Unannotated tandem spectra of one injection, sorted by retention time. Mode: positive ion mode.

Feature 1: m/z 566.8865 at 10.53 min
146.1195;8
148.0335;10
158.9637;11
159.9684;8
182.8996;8
216.9177;8
226.9508;100
227.9529;8
228.9565;10
231.0978;8
256.2669;8
277.9118;8
294.9397;21
299.8582;8
326.3384;9
333.1399;9
343.1417;10
360.8883;9
362.6713;10
362.9263;53
386.9502;8
420.8940;8
425.8901;8
430.9132;48
431.9142;13
455.9629;8
498.3618;9
498.8969;11
506.5525;9
520.5790;13
528.5377;9
532.3284;8
563.8561;9
564.3827;8
565.3259;8
566.8793;9

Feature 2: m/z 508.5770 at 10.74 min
90.9793;7
185.8889;10
205.0436;7
226.9525;20
252.8727;7
256.2704;7
260.0854;8
293.8919;7
304.8905;8
306.9048;10
308.8926;10
319.0456;7
329.1528;8
340.0302;8
342.2026;7
362.9295;7
370.8740;7
374.8846;9
381.3258;9
409.2253;10
413.7996;9
429.3105;7
440.1409;9
441.3113;7
442.8591;7
445.3672;7
465.3437;7
471.7886;7
492.5457;6
505.3220;8
506.3202;7
506.4411;7
506.5545;9
508.5797;100

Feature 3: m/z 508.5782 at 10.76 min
103.8628;6
135.0545;7
140.1485;8
158.0710;8
158.9627;7
204.8274;6
226.9531;13
240.2703;6
242.2828;8
252.8858;6
256.2599;7
263.1634;6
284.2892;14
284.3328;5
290.1140;6
306.8890;6
321.0079;6
326.0518;7
340.2143;6
369.2666;6
371.1609;6
372.2289;5
372.7935;6
374.8907;11
380.7826;8
431.9048;6
435.8224;7
444.8767;5
449.1814;6
470.8043;6
488.4430;5
488.8961;6
506.3015;7
506.5091;6
506.5678;10
508.5788;100

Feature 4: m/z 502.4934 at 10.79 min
90.9793;8
132.9647;6
133.0060;8
150.9733;6
165.8024;7
184.8894;17
186.9024;9
188.0333;6
222.1018;6
226.9500;10
227.9563;8
229.9649;7
233.8382;10
236.1050;7
242.0719;6
252.8759;6
264.2813;6
282.1285;7
284.8192;6
288.9216;8
296.8747;7
305.1791;8
320.8684;15
322.8608;8
344.7889;6
388.8510;7
405.4337;7
438.9769;7
442.1349;6
477.5340;6
486.7241;7
499.2865;8
499.3472;7
499.3939;6
500.5158;17
502.4976;100

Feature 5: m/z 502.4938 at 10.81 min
156.9514;6
158.9650;6
182.9015;6
184.8907;14
185.8913;6
186.8939;5
226.9496;11
227.9506;13
228.9555;5
252.8827;11
305.1924;7
320.8551;11
371.1408;6
373.4035;5
376.7492;7
386.8482;5
388.8456;12
389.8584;5
414.7712;5
451.2238;5
468.7968;6
499.2817;4
499.3440;5
499.3936;3
500.2739;7
500.5111;15
502.4977;100

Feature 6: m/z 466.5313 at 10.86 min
135.0008;7
158.9608;10
226.9491;13
240.2540;6
265.9691;6
267.0933;7
304.9594;6
330.8151;6
352.7935;4
353.7888;6
362.9211;6
368.3976;6
371.1569;8
391.1974;5
399.2888;5
401.2877;7
426.2923;8
434.6913;6
463.4256;6
463.7727;6
463.8156;6
464.4672;7
464.5119;9
466.5318;100

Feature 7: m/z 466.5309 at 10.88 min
138.0870;7
158.8998;10
158.9626;7
172.0097;9
181.0016;8
210.1417;10
226.9584;18
244.2595;7
252.9135;6
264.9284;10
328.8708;8
331.0689;7
352.7978;8
353.2764;7
371.8823;7
395.3103;6
400.2083;8
430.9280;9
434.7249;8
450.9492;7
463.2704;9
463.3360;8
463.3703;8
464.2490;7
464.5184;13
466.5330;100

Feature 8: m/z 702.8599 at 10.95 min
107.9608;10
158.9640;50
159.9729;10
161.1304;8
226.9512;85
233.2448;10
242.1025;10
242.9272;8
292.9608;9
294.9312;9
336.9175;10
362.9257;42
363.9535;8
404.9123;9
407.2184;9
414.2649;14
418.3500;9
430.9141;100
431.9182;19
432.8596;8
432.9200;10
493.2566;9
498.9043;26
499.9270;11
540.2697;8
566.8678;15
566.9086;14
567.8842;8
581.8799;10
614.8750;8
634.8893;15
638.4547;9
658.4219;8
669.9736;11
700.4741;11
701.3593;8

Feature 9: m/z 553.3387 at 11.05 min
135.0562;6
216.9236;4
227.2858;5
242.8892;6
268.8457;4
273.1606;7
280.8885;4
282.3113;4
285.8267;4
298.3431;6
309.1159;4
311.3138;4
352.8979;6
372.9684;5
379.9228;5
441.2224;12
443.2220;8
465.2133;4
465.5181;5
486.0901;4
486.8671;5
497.2774;100
498.2835;40
499.2881;18
505.0206;4
508.5340;8
509.5525;7
519.3344;5
520.3054;5
520.5937;6
538.3185;5
550.3722;5
550.6192;9
551.3369;7
551.4606;4
551.6078;4

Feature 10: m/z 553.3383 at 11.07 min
144.0315;3
158.9625;2
226.9538;2
230.9313;2
254.2882;4
258.2780;2
259.1711;2
284.9094;2
285.1009;3
294.9432;2
298.9214;2
352.8014;3
352.8891;2
418.2440;3
428.1972;3
430.9133;3
440.7500;2
441.2102;6
445.7488;2
448.8889;2
466.7694;3
474.0644;2
494.4506;3
496.4707;3
497.2786;100
498.2816;36
498.8904;2
499.2841;9
515.2815;4
520.3200;2
520.5697;2
534.3873;3
547.8501;3
550.4805;2
550.6306;7
551.6077;5

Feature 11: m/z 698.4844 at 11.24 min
158.9652;25
186.1303;10
224.9670;11
226.9176;8
226.9528;100
227.9531;12
272.3298;11
292.9626;10
294.9384;9
301.0106;10
311.2971;12
362.8572;10
362.9301;33
401.3840;9
412.3149;9
424.9134;9
426.2149;8
430.9130;30
438.4846;8
450.2482;10
498.9070;15
521.8970;9
530.8328;9
550.3644;8
556.8500;8
564.8390;10
566.8923;22
567.8798;9
627.8384;10
630.4792;9
634.8846;13
680.4715;10
681.4427;9
695.5162;9
696.4996;22
698.4863;36

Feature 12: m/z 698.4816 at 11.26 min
115.1125;7
129.9839;6
158.9639;7
226.9517;100
237.0746;5
270.9711;6
294.0787;6
295.9315;5
311.2930;13
322.9813;6
361.1297;6
362.9258;16
389.1214;6
402.2088;7
422.8759;6
424.9944;7
430.3780;6
430.9129;19
430.9603;6
459.0824;8
474.3325;6
495.2158;6
498.9010;10
520.5781;8
530.8270;6
563.0747;7
566.8883;23
568.4049;6
601.3236;6
605.7485;6
615.9847;6
641.5449;7
644.9015;8
668.3447;5
695.9973;6
698.4831;40

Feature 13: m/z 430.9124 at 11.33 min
101.0022;7
149.8915;6
157.9953;8
158.9641;35
172.0225;7
184.8902;5
226.9508;100
227.8914;6
227.9561;11
228.9590;8
243.0290;7
243.2307;7
252.8784;8
293.1683;10
310.8402;6
347.8356;7
362.9206;8
391.3587;8
428.2894;5
428.3410;7
429.2650;6
429.3131;11
429.3716;5

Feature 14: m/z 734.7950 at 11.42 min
132.9901;9
158.9651;17
158.9856;8
200.9521;9
226.9517;100
227.9471;9
241.1317;8
253.1199;9
294.9409;10
311.1186;10
347.1913;9
362.9275;28
378.3280;9
427.1983;7
430.9112;45
431.9019;10
437.7814;8
450.2786;7
480.5523;5
495.5707;9
498.3053;7
498.9041;7
506.5627;7
565.3794;8
566.8911;8
600.4139;6
624.7740;6
632.3107;7
634.8857;9
699.2859;9
699.4754;8
699.9808;8
731.5001;7
732.5295;6
732.5824;9
732.7979;5

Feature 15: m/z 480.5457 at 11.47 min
78.8851;6
158.9635;13
226.9449;6
228.2351;6
228.2780;8
243.9429;7
254.2864;6
256.2707;7
257.2976;6
268.2957;6
284.2879;8
301.1768;6
413.2771;6
414.2779;6
416.7567;7
477.5171;6
480.5503;100

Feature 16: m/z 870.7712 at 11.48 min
158.8801;8
158.9644;21
161.0272;8
171.9187;8
217.0677;10
224.1502;8
226.9521;100
235.0695;8
240.9648;8
294.9360;9
302.9860;8
310.9185;7
312.9572;8
321.8783;8
326.8031;8
355.9419;7
362.9247;12
420.8811;8
430.9081;27
431.9211;10
437.2567;8
463.1657;8
498.9103;22
566.8803;15
570.9581;9
601.2089;7
617.8360;8
634.8911;15
701.4722;7
702.8528;13
770.8192;9
799.6118;7
804.8260;8
867.5637;11
868.4911;8
868.7830;7

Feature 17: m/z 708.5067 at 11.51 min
135.0751;10
158.9627;9
226.9520;8
228.9494;8
241.1406;12
292.9100;8
295.9493;9
305.0851;9
362.9179;13
383.7352;12
385.2377;9
398.1807;11
404.9126;9
430.9078;10
439.2011;30
440.2022;14
440.7548;9
466.0264;8
495.2654;100
495.5449;9
496.2700;26
551.3340;57
552.3273;20
553.3433;19
607.3860;26
607.4510;13
608.4019;12
639.4462;12
663.4512;76
663.5444;9
664.4525;10
664.5085;13
689.4777;9
704.6210;11
705.8472;8
708.5134;65

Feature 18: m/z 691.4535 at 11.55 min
158.9631;8
159.9705;6
216.9208;11
226.9541;10
284.8157;7
294.9420;8
298.9218;9
311.2935;6
332.0984;7
336.9287;7
338.9556;6
362.9278;8
420.8958;8
421.8789;7
430.9160;9
430.9697;8
435.1860;6
456.8306;6
472.9131;7
495.2542;10
552.3242;8
608.9136;6
613.1199;6
663.4777;6
678.9119;5
686.4386;5
686.4969;6
686.5751;7
687.3471;6
687.4398;100
687.8481;8
688.4467;66
688.9482;6
689.4354;14
689.4471;17
691.4578;16

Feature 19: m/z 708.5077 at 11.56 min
107.9672;3
173.1133;3
226.9519;4
227.9605;3
242.9196;2
349.2263;3
363.7302;3
363.9276;3
383.1366;5
384.1060;3
384.1502;3
434.0413;3
439.2008;28
440.2039;7
470.4627;2
489.2434;3
495.2663;75
496.2696;34
497.2677;5
498.2872;3
551.3274;31
552.3331;18
558.8767;3
607.3936;31
608.3986;10
624.2388;3
657.1624;3
663.4567;72
664.4583;41
665.4568;11
666.4600;3
667.8972;3
704.4161;3
705.4744;4
706.9799;4
708.5125;100

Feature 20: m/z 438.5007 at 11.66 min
186.1219;7
186.8802;8
198.0924;6
278.2434;7
278.7782;10
301.0343;6
371.1635;5
380.7035;8
393.9894;8
394.4043;6
436.1530;7
438.5034;100

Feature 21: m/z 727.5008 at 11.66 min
158.9666;1
226.9512;2
685.4357;100
686.4377;47
687.4388;15
688.4418;2
727.5058;5

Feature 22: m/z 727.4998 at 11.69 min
226.9506;1
456.8385;1
685.4349;100
686.4383;41
687.4411;14
688.4401;2
727.5083;5

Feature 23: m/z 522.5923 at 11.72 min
127.1457;3
184.8878;7
226.9479;3
270.2793;5
270.3126;5
271.2770;4
284.2924;3
320.8694;2
353.0902;3
357.9725;3
362.9226;3
371.1850;3
379.0755;4
386.8631;3
388.8455;4
389.0327;2
404.3207;3
416.7243;3
434.9418;2
435.0787;3
456.8377;2
477.1039;3
481.2863;3
489.8073;3
519.3101;3
520.5739;9
520.8391;4
520.9708;2
522.5956;100

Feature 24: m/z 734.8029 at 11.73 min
90.9787;15
135.0013;8
135.0822;7
158.9640;9
174.9565;8
226.9508;100
227.9534;8
228.9431;8
242.8530;8
281.9382;9
296.1792;8
310.8308;8
326.9507;9
350.3767;7
362.9266;19
364.9270;7
401.9352;8
430.3344;8
430.8630;8
430.9123;28
431.9212;15
460.9241;8
480.3263;8
494.5670;13
498.8994;13
507.5934;8
536.8300;9
566.8893;11
578.1042;9
596.3292;7
599.3268;7
603.4069;7
698.4685;9
700.3914;9
731.5356;7

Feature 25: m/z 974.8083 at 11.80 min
132.0138;12
158.9595;21
226.9517;100
245.0755;10
265.9576;9
265.9827;8
269.0818;9
294.9431;30
351.1015;9
362.9272;45
407.1668;9
410.2328;10
430.9135;33
482.2253;8
494.5800;8
495.5542;9
498.8980;21
501.3395;12
523.4948;8
566.8901;9
567.8946;12
634.8713;13
634.9528;9
654.3032;8
702.8658;36
770.8607;15
838.8458;32
839.8301;15
889.3052;9
906.8274;15
907.3135;8
912.8853;9
912.9333;9
913.6736;9
914.6540;9
945.7313;9

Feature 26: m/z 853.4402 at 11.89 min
158.9633;12
170.9958;9
197.1106;8
226.9518;36
227.0164;9
243.9419;9
311.9293;9
362.9237;15
379.9082;9
420.3226;9
430.9159;17
445.1429;100
445.8919;10
446.1424;45
447.1460;15
463.1562;11
494.5571;12
519.1950;9
519.2332;9
534.2118;39
535.2264;16
535.7319;9
536.2170;14
537.9037;9
545.2421;9
623.2937;13
624.3010;11
640.2865;10
649.2924;35
650.2953;18
651.3115;12
702.8970;11
738.3657;17
739.3814;10
788.8411;9
853.4404;9

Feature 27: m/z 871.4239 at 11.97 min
153.0585;9
158.9660;15
194.1040;8
226.9496;100
227.9567;18
270.9743;10
281.8969;11
336.9241;11
362.9235;25
363.9375;11
430.9116;48
431.9138;12
432.9250;9
461.1168;13
462.1300;10
498.9110;28
534.2116;8
540.8839;9
550.1903;16
551.1979;16
566.8896;20
567.8861;10
618.4893;9
634.8748;12
665.2686;34
666.2595;10
667.2695;15
668.2816;13
754.3086;10
754.3464;17
823.8768;11
838.8405;10
867.7119;11
868.5740;12
869.3991;14
869.6847;9

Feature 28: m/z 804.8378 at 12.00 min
128.9541;9
135.1516;9
146.1166;38
158.9639;15
167.0710;8
226.9512;100
227.9508;9
228.9492;10
243.9492;9
263.1213;10
287.3239;11
294.9379;8
309.9893;9
326.1487;10
334.1440;12
362.9276;15
430.9135;38
464.9580;8
488.8041;10
494.5591;9
499.8894;16
502.6732;9
530.8430;10
553.7698;12
561.3358;11
566.8970;26
567.8903;9
591.4501;8
594.9013;8
599.4243;10
635.0111;8
638.8384;8
653.6980;8
667.8401;9
689.3638;8
702.8758;12

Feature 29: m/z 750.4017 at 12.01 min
108.9519;4
118.1263;3
120.9157;3
146.1152;4
158.9646;4
162.1329;4
226.9503;15
236.1390;4
362.9327;3
381.3150;3
430.9186;3
464.1776;3
464.2162;5
517.4522;3
549.3672;3
586.8951;4
653.3137;4
685.4247;5
686.4568;4
693.3477;7
694.3363;3
694.8254;3
709.0304;4
709.1860;3
709.3007;4
709.3824;100
709.6113;3
710.3821;37
711.3004;3
711.3818;63
712.3846;23
713.3856;10
746.7209;4
746.8504;8
747.8429;4
748.8447;5

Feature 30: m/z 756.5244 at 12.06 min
135.0031;5
143.8451;5
146.1175;5
158.9641;5
175.9524;6
216.9047;7
216.9228;5
226.9511;17
265.1095;5
277.1792;4
309.0147;4
416.2475;6
421.7963;4
430.9082;7
474.9528;5
516.5402;5
538.6511;5
591.8012;6
592.8022;5
642.1503;4
685.4368;7
696.3601;5
710.3781;10
711.3780;93
712.3810;100
713.3840;44
713.9695;5
714.3820;8
751.4019;4
752.4047;6
752.5971;4
753.2906;5
753.3986;8
754.4076;7
754.5403;5
756.5311;24

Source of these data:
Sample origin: Cyanobacteria
MS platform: maXis
Preparation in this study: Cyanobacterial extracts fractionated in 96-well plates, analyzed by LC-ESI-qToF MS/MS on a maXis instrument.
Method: LC-ESI-qToF MS/MS, maXis
Data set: Cyanobacteria
